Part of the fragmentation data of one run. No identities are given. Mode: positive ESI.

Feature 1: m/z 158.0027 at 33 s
strong (>30%): 97.0078 106.9921 125.0027
medium (5-30%): 78.9973 98.0966
weak (<5%): 130.0171 158.0029

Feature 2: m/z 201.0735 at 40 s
strong (>30%): 201.0736
weak (<5%): 81.0703 82.9452 84.0447 86.0967 93.0700 95.0493 98.9843 118.8807 124.0759 128.1440 130.0868 140.1070 141.0486 141.1024 169.0976 183.0598 184.0761

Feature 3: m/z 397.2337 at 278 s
strong (>30%): 109.1013 121.0649 157.1013 186.0914 199.1484 204.1020 220.0970 227.1435 316.1917 333.1339 334.1331 362.1283 362.1660 365.1324 379.1358 379.2228 380.1313 380.1821

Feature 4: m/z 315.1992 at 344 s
strong (>30%): 315.1989
medium (5-30%): 81.0701 95.0858 105.0700 109.1013 119.0856 133.1014 143.0163 165.0912 177.0910 189.1637 191.1072 205.0863 219.1020 237.1119 265.1060 280.1249 298.1350

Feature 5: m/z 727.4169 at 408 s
strong (>30%): 274.1806 727.4183
medium (5-30%): 124.1123 151.0757

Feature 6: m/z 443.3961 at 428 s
strong (>30%): 170.1542 339.3012
medium (5-30%): 443.3960

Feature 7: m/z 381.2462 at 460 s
strong (>30%): 381.2469
medium (5-30%): 79.0545 81.0702 93.0701 95.0857 105.0701 107.0859 121.0650 121.1014 131.0858 133.1013 145.1016 159.1172 177.1277 205.1590 303.1601 346.1739 364.1842

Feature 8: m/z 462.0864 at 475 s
strong (>30%): 462.0871
medium (5-30%): 95.0857 99.0442 107.0856 109.0646 119.0860 121.1013 135.0807 141.0549 157.1015 380.1623 381.2057 382.1614 409.2018 427.1712 427.2220 445.1775 445.2230

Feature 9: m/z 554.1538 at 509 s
strong (>30%): 536.3872 554.1535
medium (5-30%): 81.0701 93.0699 95.0496 95.0856 97.0649 104.1070 105.0701 107.0856 109.0647 109.1013 119.0856 121.1014 123.0807 135.0805 177.0911 426.3384

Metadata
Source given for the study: Ocean Environmental Samples
MS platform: Q Exactive
Method: Q Exactive LC-MS
Dataset: 220420 PlumesBlooms EnvMetabOrbi
Tags: Ocean
